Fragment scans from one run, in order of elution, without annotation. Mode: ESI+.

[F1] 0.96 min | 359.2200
157.086  6 | 172.199  4 | 193.849  4 | 255.151  9 | 261.103  5 | 282.993  9 | 285.275  11 | 296.282  11 | 299.248  100 | 300.122  5
314.367  14 | 318.105  12 | 341.335  83 | 342.378  35

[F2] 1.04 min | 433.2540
319.174  42 | 321.043  89 | 323.122  100 | 344.252  19 | 345.239  24 | 370.072  45 | 371.095  21 | 373.039  42 | 375.046  22 | 388.423  37
390.908  19 | 397.258  21 | 415.212  95 | 416.388  70

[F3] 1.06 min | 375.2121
124.997  18 | 195.170  12 | 246.280  46 | 257.183  15 | 295.369  12 | 313.312  44 | 316.177  16 | 317.228  40 | 335.131  22 | 340.317  36
341.327  49 | 358.344  62 | 359.147  100 | 361.345  20

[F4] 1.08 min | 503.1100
221.222  18 | 281.159  100 | 282.091  13 | 299.135  12 | 341.158  12 | 405.256  14 | 415.216  29 | 421.385  12 | 431.127  12 | 439.669  15
443.253  43 | 444.944  23 | 485.276  79 | 486.236  36

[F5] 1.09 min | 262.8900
104.992  15 | 109.101  4 | 123.080  3 | 124.937  4 | 132.140  3 | 142.948  6 | 164.929  28 | 203.103  3 | 220.926  6 | 244.896  4
245.152  8 | 245.225  7 | 250.904  2 | 262.888  100

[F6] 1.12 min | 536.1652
149.045  48 | 167.055  18 | 221.084  9 | 223.063  11 | 225.042  4 | 239.095  7 | 281.051  54 | 299.061  100 | 326.965  3 | 341.017  7
344.976  21 | 359.028  15 | 415.036  47 | 503.106  3

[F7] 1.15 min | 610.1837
149.045  17 | 167.055  6 | 221.084  25 | 225.043  3 | 239.094  17 | 281.051  11 | 285.009  31 | 299.061  22 | 344.976  5 | 355.069  100
400.984  10 | 415.036  9 | 418.995  9 | 489.055  3

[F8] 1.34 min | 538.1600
149.045  77 | 151.041  21 | 167.055  32 | 223.063  13 | 281.051  46 | 282.051  19 | 283.048  52 | 299.061  78 | 300.062  33 | 301.058  100
344.976  13 | 346.974  26 | 361.025  19 | 417.034  79

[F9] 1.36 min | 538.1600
281.166  8 | 282.173  3 | 283.112  11 | 505.254  31 | 520.402  8 | 521.308  100 | 522.237  2

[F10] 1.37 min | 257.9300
97.064  27 | 136.931  33 | 137.041  21 | 172.946  29 | 206.196  24 | 214.953  36 | 221.008  29 | 222.074  24 | 257.932  100

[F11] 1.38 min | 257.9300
171.205  13 | 174.886  10 | 197.147  15 | 198.176  39 | 213.098  17 | 214.220  10 | 215.258  25 | 216.166  21 | 217.091  29 | 223.202  18
239.225  11 | 240.277  100 | 241.205  90 | 241.862  13

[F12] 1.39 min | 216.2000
90.885  4 | 92.987  4 | 98.976  4 | 101.951  5 | 116.070  4 | 133.889  4 | 141.053  4 | 162.908  4 | 174.900  9 | 192.910  6
198.185  100

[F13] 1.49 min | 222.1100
91.926  3 | 117.884  2 | 150.061  9 | 161.871  6 | 163.153  30 | 179.218  16 | 181.178  23 | 185.924  7 | 193.196  9 | 204.201  100

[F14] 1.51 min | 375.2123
277.149  17 | 287.273  14 | 289.199  12 | 315.029  25 | 316.223  14 | 317.255  26 | 319.347  17 | 330.309  33 | 331.246  23 | 332.861  46
334.105  9 | 347.271  9 | 357.156  100 | 358.291  64

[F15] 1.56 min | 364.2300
113.091  15 | 123.056  24 | 169.204  26 | 247.284  20 | 248.161  68 | 251.236  16 | 300.245  16 | 301.261  44 | 304.273  17 | 319.205  23
323.085  14 | 346.295  100 | 347.277  21 | 356.368  15

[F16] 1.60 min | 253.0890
84.005  4 | 138.168  98 | 139.035  32 | 141.116  18 | 169.850  5 | 171.188  6 | 175.167  15 | 176.140  6 | 179.140  8 | 182.096  12
211.143  20 | 211.827  9 | 217.948  17 | 236.283  100

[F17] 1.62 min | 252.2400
113.142  15 | 119.140  5 | 123.019  3 | 153.190  100 | 153.984  7 | 180.997  18 | 191.247  6 | 206.788  2 | 210.259  7 | 211.079  2
235.270  15

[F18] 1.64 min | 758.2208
149.045  69 | 167.055  13 | 184.074  10 | 221.084  41 | 225.043  32 | 239.094  21 | 281.051  52 | 299.061  100 | 341.018  24 | 344.975  16
355.070  34 | 359.028  76 | 415.036  54 | 429.089  16

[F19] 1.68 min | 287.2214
177.164  14 | 177.862  4 | 181.212  4 | 185.240  19 | 186.091  5 | 187.130  3 | 214.978  3 | 219.973  3 | 223.284  3 | 227.251  25
241.208  9 | 242.145  4 | 243.267  6 | 245.216  100

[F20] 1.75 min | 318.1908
99.098  18 | 143.137  21 | 151.175  18 | 156.907  36 | 197.862  21 | 199.238  31 | 213.020  21 | 215.196  27 | 227.903  14 | 239.190  21
273.128  25 | 274.195  19 | 300.257  100 | 302.260  21

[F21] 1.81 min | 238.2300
113.135  4 | 162.178  2 | 166.211  100 | 167.022  7 | 178.205  7 | 194.236  3 | 197.039  25 | 201.926  6 | 220.254  22

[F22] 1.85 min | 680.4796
158.962  15 | 495.722  32 | 523.410  17 | 536.584  16 | 567.660  22 | 606.319  21 | 620.128  36 | 624.676  28 | 635.843  74 | 658.063  43
659.696  18 | 662.317  100 | 663.091  89 | 671.642  30

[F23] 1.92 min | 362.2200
221.250  12 | 239.235  12 | 270.975  11 | 299.278  67 | 302.179  26 | 303.217  28 | 316.249  15 | 317.287  75 | 320.137  15 | 327.204  33
334.223  12 | 344.230  100 | 345.179  90 | 345.917  33

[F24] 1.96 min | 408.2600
101.091  10 | 310.349  11 | 311.148  8 | 345.266  8 | 346.353  8 | 348.658  17 | 350.330  14 | 363.413  50 | 364.416  21 | 372.228  14
373.169  9 | 389.283  12 | 390.344  100 | 391.274  26

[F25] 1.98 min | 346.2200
189.239  13 | 225.172  12 | 249.199  8 | 261.150  13 | 283.232  41 | 286.035  25 | 293.309  9 | 300.259  9 | 301.260  63 | 301.879  13
305.123  10 | 311.281  12 | 328.270  18 | 329.253  100

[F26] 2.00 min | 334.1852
131.862  11 | 163.813  7 | 186.985  14 | 203.979  30 | 209.190  11 | 225.182  16 | 274.119  9 | 275.141  6 | 289.331  46 | 293.120  10
299.260  56 | 316.362  46 | 317.063  100 | 326.899  7

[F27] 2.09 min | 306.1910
108.126  16 | 176.159  11 | 182.805  6 | 191.197  26 | 203.028  7 | 224.137  10 | 227.748  7 | 243.251  16 | 248.208  45 | 248.939  8
260.296  13 | 271.164  15 | 288.361  100 | 289.347  37

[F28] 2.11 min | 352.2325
99.137  7 | 117.121  6 | 140.955  8 | 255.169  11 | 265.152  5 | 277.202  13 | 289.277  47 | 292.245  7 | 293.313  8 | 306.728  5
309.266  5 | 311.125  11 | 334.300  100 | 335.367  61

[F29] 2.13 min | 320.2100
153.193  5 | 180.177  14 | 206.094  5 | 220.253  6 | 257.263  33 | 260.179  44 | 261.237  7 | 262.229  12 | 263.115  13 | 275.856  19
279.079  100 | 284.272  6 | 302.323  78 | 303.293  27

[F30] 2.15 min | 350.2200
201.071  11 | 233.277  9 | 234.257  15 | 262.263  11 | 266.187  8 | 278.343  9 | 287.231  43 | 292.241  9 | 305.172  8 | 309.266  13
314.165  19 | 322.672  10 | 332.274  100 | 333.211  18

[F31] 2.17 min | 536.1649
149.045  46 | 167.055  18 | 221.084  10 | 223.063  9 | 225.043  4 | 239.094  6 | 281.051  51 | 299.061  100 | 341.018  7 | 344.976  20
355.071  2 | 359.028  17 | 415.036  44 | 503.106  3

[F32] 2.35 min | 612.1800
149.045  20 | 221.084  27 | 239.095  20 | 281.051  10 | 285.009  26 | 287.006  17 | 299.061  16 | 301.058  14 | 355.069  58 | 356.070  36
357.067  100 | 402.982  12 | 417.034  10 | 420.992  10

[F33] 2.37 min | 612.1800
221.182  4 | 223.166  3 | 267.157  2 | 269.167  2 | 281.249  3 | 283.094  4 | 355.149  51 | 356.172  34 | 357.191  100 | 371.225  3
373.291  7 | 579.175  9 | 594.281  4 | 595.246  9

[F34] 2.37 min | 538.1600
149.045  81 | 151.042  21 | 167.055  29 | 221.084  12 | 281.051  55 | 282.051  20 | 283.048  53 | 299.061  83 | 300.062  41 | 301.058  100
346.974  27 | 361.025  20 | 416.035  12 | 417.034  83

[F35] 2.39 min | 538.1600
281.195  8 | 282.241  5 | 283.158  11 | 475.550  2 | 505.283  50 | 520.534  16 | 521.323  100 | 522.243  3

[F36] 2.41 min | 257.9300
98.975  25 | 109.084  24 | 136.930  28 | 149.891  23 | 193.971  25 | 256.159  22 | 257.933  100

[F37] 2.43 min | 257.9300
103.131  4 | 113.847  5 | 157.183  5 | 181.220  7 | 183.125  12 | 197.098  55 | 197.849  33 | 200.103  7 | 211.185  13 | 212.246  9
214.202  10 | 215.127  6 | 217.144  100 | 239.284  55

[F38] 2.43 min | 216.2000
111.949  5 | 127.042  4 | 156.890  7 | 174.902  10 | 198.185  100

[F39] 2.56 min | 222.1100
52.071  4 | 99.131  5 | 110.100  3 | 137.140  2 | 176.141  3 | 178.150  100 | 178.915  2 | 181.036  7 | 204.076  53 | 205.115  13
213.806  9

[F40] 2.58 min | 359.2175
217.127  26 | 249.106  23 | 261.152  20 | 269.081  30 | 279.075  16 | 283.863  13 | 299.077  14 | 301.275  22 | 302.207  25 | 313.302  58
314.257  100 | 316.699  21 | 318.091  21 | 342.364  79

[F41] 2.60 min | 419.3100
149.131  18 | 167.191  14 | 275.346  100 | 293.242  14 | 323.147  12 | 347.262  13 | 356.395  37 | 373.459  14 | 374.399  19 | 375.348  21
377.295  13 | 401.457  100 | 402.372  36 | 403.253  18

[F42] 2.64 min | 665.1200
524.350  27 | 525.273  51 | 530.210  4 | 541.695  3 | 542.311  39 | 543.228  100 | 543.897  6 | 551.460  3 | 552.537  6 | 607.690  9
608.570  56 | 609.589  23 | 647.631  6 | 648.547  3

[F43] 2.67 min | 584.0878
371.256  19 | 405.246  36 | 486.234  21 | 504.391  27 | 523.321  17 | 527.509  19 | 539.413  28 | 540.365  15 | 549.574  19 | 551.638  21
565.519  74 | 566.364  81 | 567.404  90 | 575.994  100

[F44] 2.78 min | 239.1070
109.139  5 | 131.121  32 | 131.885  3 | 133.099  27 | 175.169  3 | 175.833  3 | 179.216  16 | 181.162  9 | 193.232  15 | 203.229  5
207.153  4 | 209.259  3 | 211.024  13 | 221.189  100

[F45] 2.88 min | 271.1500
123.131  9 | 152.979  15 | 158.179  8 | 167.214  11 | 169.091  24 | 183.177  5 | 195.227  7 | 197.155  39 | 197.809  7 | 215.181  14
217.248  8 | 235.150  34 | 253.312  100 | 254.208  10

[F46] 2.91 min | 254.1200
156.196  100 | 196.159  23 | 209.179  3 | 235.191  7 | 236.200  19 | 237.159  4

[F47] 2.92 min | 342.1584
213.058  20 | 213.993  2 | 240.225  4 | 279.283  4 | 281.343  6 | 285.258  2 | 286.277  8 | 296.369  5 | 297.354  15 | 298.306  6
306.289  2 | 307.285  5 | 325.324  100 | 333.818  2

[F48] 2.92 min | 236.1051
97.089  15 | 112.076  1 | 114.091  1 | 146.081  1 | 150.031  1 | 154.122  4 | 177.055  2 | 178.063  23 | 190.063  1 | 194.057  1
218.094  1 | 218.116  1 | 219.102  25 | 236.104  100

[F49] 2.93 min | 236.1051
97.131  12 | 146.158  2 | 154.170  13 | 190.208  3 | 208.229  3 | 217.181  9 | 218.214  26 | 219.151  100 | 219.801  8

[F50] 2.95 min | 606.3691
265.335  4 | 571.477  8 | 588.547  7 | 589.522  100 | 590.153  5 | 598.019  38

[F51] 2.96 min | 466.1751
97.064  9 | 99.044  9 | 113.060  9 | 133.085  36 | 179.046  67 | 180.050  12 | 292.203  9 | 337.024  19 | 393.086  100 | 403.241  12
409.116  61 | 410.119  72 | 449.144  11 | 466.177  28

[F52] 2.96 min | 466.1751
403.430  2 | 409.252  14 | 410.264  7 | 420.269  4 | 421.334  4 | 434.435  2 | 447.518  5 | 448.471  15 | 449.294  100 | 450.164  2
457.190  20 | 457.911  15

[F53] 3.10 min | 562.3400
517.555  3 | 527.522  8 | 544.515  21 | 545.498  100 | 546.450  2 | 550.715  3 | 553.326  4 | 554.040  97

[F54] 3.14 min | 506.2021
97.065  4 | 99.044  3 | 108.044  17 | 109.048  4 | 113.059  4 | 114.067  3 | 133.086  4 | 136.061  78 | 215.129  4 | 239.105  100
268.103  88 | 485.268  3

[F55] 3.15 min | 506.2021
239.195  35 | 268.171  100 | 268.875  8 | 471.340  4 | 488.589  11 | 489.459  4 | 497.917  3

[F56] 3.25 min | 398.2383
97.113  10 | 99.131  12 | 115.136  7 | 123.002  15 | 138.890  7 | 283.188  7 | 335.324  10 | 353.343  19 | 362.441  7 | 363.329  32
366.338  9 | 380.245  100 | 381.360  59 | 389.479  39

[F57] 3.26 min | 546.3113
123.113  11 | 425.517  11 | 443.476  10 | 477.520  12 | 479.411  22 | 493.503  10 | 499.551  15 | 500.475  95 | 501.463  100 | 511.530  16
528.420  76 | 529.574  45 | 537.301  16 | 537.991  20

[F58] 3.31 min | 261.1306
123.102  6 | 124.081  5 | 134.853  5 | 144.980  5 | 145.813  9 | 156.135  5 | 159.961  11 | 161.110  8 | 169.132  17 | 208.109  5
229.250  9 | 229.866  6 | 231.159  7 | 243.280  100

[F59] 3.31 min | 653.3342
354.351  4 | 433.138  2 | 489.135  78 | 503.132  3 | 565.424  2 | 571.179  100 | 572.010  3 | 593.288  4 | 635.624  14 | 636.586  74
645.414  2

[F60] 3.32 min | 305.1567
169.122  19 | 171.212  11 | 172.099  32 | 173.088  58 | 192.154  15 | 212.210  30 | 214.266  18 | 223.180  100 | 231.281  13 | 245.257  42
268.275  11 | 271.226  31 | 287.307  52 | 288.049  23

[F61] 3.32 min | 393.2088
205.230  4 | 223.158  4 | 229.171  31 | 291.326  3 | 305.214  4 | 311.181  100 | 312.099  4 | 325.205  3 | 333.300  16 | 335.388  4
359.317  2 | 361.361  4 | 375.301  18 | 376.438  4

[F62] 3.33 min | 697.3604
433.406  2 | 531.359  3 | 532.359  6 | 533.234  73 | 597.161  4 | 599.789  2 | 615.232  100 | 616.235  5 | 637.385  11 | 653.293  2
679.638  21 | 680.650  47 | 681.692  2 | 688.645  2

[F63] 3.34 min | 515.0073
104.992  37 | 186.995  100 | 268.998  51

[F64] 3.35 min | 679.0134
104.992  13 | 186.995  41 | 268.998  100

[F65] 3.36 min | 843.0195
515.222  25 | 597.425  7 | 677.389  5 | 678.226  3 | 679.311  100 | 760.392  4 | 761.217  32 | 762.364  3 | 801.614  3

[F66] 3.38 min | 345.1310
104.992  3 | 123.042  4 | 137.057  3 | 139.016  1 | 139.073  1 | 180.894  3 | 197.078  4 | 199.036  5 | 213.052  19 | 213.109  3
262.981  3 | 271.094  43 | 271.148  2 | 345.130  100

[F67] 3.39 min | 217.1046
95.120  11 | 98.084  100 | 98.883  5 | 103.082  6 | 111.123  9 | 138.067  41 | 153.157  10 | 172.167  33 | 176.089  4 | 183.206  5
187.112  79 | 187.791  7 | 199.028  28 | 199.929  13

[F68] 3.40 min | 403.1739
123.042  26 | 137.057  18 | 181.084  12 | 183.062  9 | 195.099  13 | 197.057  11 | 197.078  24 | 199.036  29 | 211.093  8 | 255.120  20
271.094  100 | 329.134  18 | 329.161  8 | 403.171  74

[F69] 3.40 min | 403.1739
123.047  5 | 183.196  3 | 195.225  7 | 197.110  18 | 199.190  13 | 211.165  11 | 213.101  5 | 255.268  10 | 269.253  6 | 271.174  100
329.251  60 | 343.288  4 | 345.239  5 | 385.475  5

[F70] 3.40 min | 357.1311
123.042  5 | 128.953  3 | 137.057  5 | 140.143  4 | 197.057  2 | 197.078  4 | 199.036  6 | 209.078  14 | 223.072  4 | 225.052  20
265.105  2 | 283.094  24 | 327.085  2 | 357.129  100

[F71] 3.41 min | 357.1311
136.963  12 | 197.157  6 | 199.128  7 | 209.218  22 | 225.251  52 | 227.262  7 | 265.231  7 | 269.140  8 | 275.312  8 | 283.266  100
284.218  9 | 325.336  7 | 339.339  17 | 348.883  14

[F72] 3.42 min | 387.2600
171.149  100 | 181.083  6 | 183.063  8 | 195.099  7 | 255.120  13 | 313.162  5

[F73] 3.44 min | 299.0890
137.879  4 | 139.175  6 | 140.187  37 | 140.843  4 | 155.106  11 | 185.226  4 | 209.263  7 | 217.222  10 | 225.163  100 | 226.078  10
228.197  3 | 236.195  4 | 269.092  4 | 271.330  9

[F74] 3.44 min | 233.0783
102.056  2 | 104.070  1 | 104.990  1 | 130.049  2 | 159.091  2 | 173.081  3 | 173.095  2 | 175.075  3 | 187.111  2 | 191.107  3
195.903  2 | 205.124  3 | 215.106  3 | 233.078  100

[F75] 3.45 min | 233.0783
129.952  14 | 143.022  7 | 158.093  11 | 171.199  6 | 173.060  11 | 175.203  14 | 177.184  6 | 185.222  8 | 189.206  37 | 191.032  13
197.192  7 | 198.173  4 | 201.160  11 | 215.239  100

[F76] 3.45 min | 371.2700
123.041  5 | 133.086  20 | 140.143  9 | 171.149  100 | 180.894  17 | 191.040  6 | 209.080  5 | 223.093  3 | 239.069  10 | 241.038  3
283.094  13 | 285.008  5 | 297.109  7 | 355.067  6

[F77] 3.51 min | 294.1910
96.090  19 | 99.092  51 | 131.092  15 | 142.907  19 | 159.101  20 | 164.044  27 | 167.101  16 | 181.182  100 | 206.254  16 | 216.993  15
224.017  21 | 233.789  19 | 248.201  24 | 277.245  30

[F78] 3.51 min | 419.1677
123.041  5 | 137.057  5 | 197.078  4 | 199.037  5 | 213.052  48 | 213.109  8 | 227.067  9 | 227.125  4 | 255.119  4 | 271.094  45
287.089  25 | 345.130  49 | 387.141  6 | 419.167  100

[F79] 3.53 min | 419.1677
197.244  9 | 211.171  9 | 213.161  36 | 227.137  18 | 271.296  52 | 285.277  10 | 287.157  25 | 327.295  7 | 345.250  100 | 375.283  10
385.409  10 | 387.352  11 | 401.282  29 | 402.242  7

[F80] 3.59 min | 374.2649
158.156  24 | 215.193  6 | 228.154  5 | 242.256  4 | 271.202  6 | 277.094  4 | 285.082  10 | 299.163  4 | 311.306  12 | 339.202  7
356.307  35 | 357.155  37 | 358.253  100 | 364.778  4

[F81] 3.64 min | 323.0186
105.105  9 | 220.181  9 | 221.201  9 | 225.201  10 | 239.235  27 | 247.132  9 | 249.178  9 | 251.202  15 | 263.181  32 | 277.314  11
278.191  11 | 305.298  100 | 306.299  9 | 313.791  17

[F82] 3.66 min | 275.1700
59.089  100 | 114.064  3 | 143.084  4 | 156.988  2 | 171.190  3 | 175.199  3 | 217.231  8 | 218.278  3 | 230.855  4 | 233.257  6
242.938  6 | 247.302  5 | 257.244  45 | 258.231  35

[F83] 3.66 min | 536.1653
149.045  49 | 167.055  18 | 221.084  10 | 223.063  10 | 225.042  4 | 239.094  7 | 281.051  54 | 299.061  100 | 326.964  3 | 341.017  7
344.976  21 | 355.069  3 | 359.028  15 | 415.036  43

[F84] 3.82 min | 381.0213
140.158  25 | 185.207  10 | 301.247  10 | 321.245  18 | 323.333  17 | 334.321  10 | 337.327  8 | 345.400  7 | 349.343  20 | 362.387  30
363.332  100 | 364.308  12 | 372.089  21 | 372.865  10

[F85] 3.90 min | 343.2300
123.042  8 | 138.128  5 | 140.143  45 | 143.118  100 | 151.073  7 | 158.118  4 | 163.075  3 | 173.166  3 | 181.084  9 | 183.062  7
211.094  43 | 255.119  14 | 269.136  21 | 283.152  6

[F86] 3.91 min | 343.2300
143.105  100 | 183.207  3 | 211.138  14 | 255.234  5 | 269.304  6 | 283.262  7 | 285.352  7 | 311.387  4 | 313.316  3 | 325.359  10
326.370  3

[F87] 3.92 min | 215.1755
74.097  100 | 97.127  30 | 99.111  46 | 115.961  21 | 121.149  7 | 123.084  27 | 155.203  39 | 169.173  12 | 179.206  4 | 181.177  5
182.200  14 | 183.191  6 | 185.219  53 | 185.855  6

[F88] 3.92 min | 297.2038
140.143  4 | 151.073  8 | 165.088  22 | 195.099  100 | 213.109  3 | 227.125  71 | 265.177  4 | 297.201  52

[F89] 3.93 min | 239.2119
123.148  6 | 133.139  100 | 151.144  11 | 177.191  32 | 179.187  4 | 195.221  6 | 207.141  2 | 221.241  33 | 222.209  17

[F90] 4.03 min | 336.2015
97.045  14 | 101.138  15 | 115.145  46 | 123.077  66 | 155.176  24 | 157.155  11 | 169.172  20 | 173.169  17 | 243.198  11 | 261.246  22
291.187  64 | 301.298  67 | 318.365  60 | 319.322  100

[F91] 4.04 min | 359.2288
123.041  32 | 137.057  18 | 140.144  8 | 143.118  100 | 151.073  11 | 181.082  7 | 197.078  19 | 197.115  8 | 211.094  36 | 213.109  8
255.120  18 | 271.113  9 | 271.151  11 | 285.130  14

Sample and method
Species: Homo sapiens
Instrument: LTQ Orbitrap Velos
Method: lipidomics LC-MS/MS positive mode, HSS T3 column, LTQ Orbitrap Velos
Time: 24 h
Treatment: mock infection
Material: primary human airway epithelial cells
Project: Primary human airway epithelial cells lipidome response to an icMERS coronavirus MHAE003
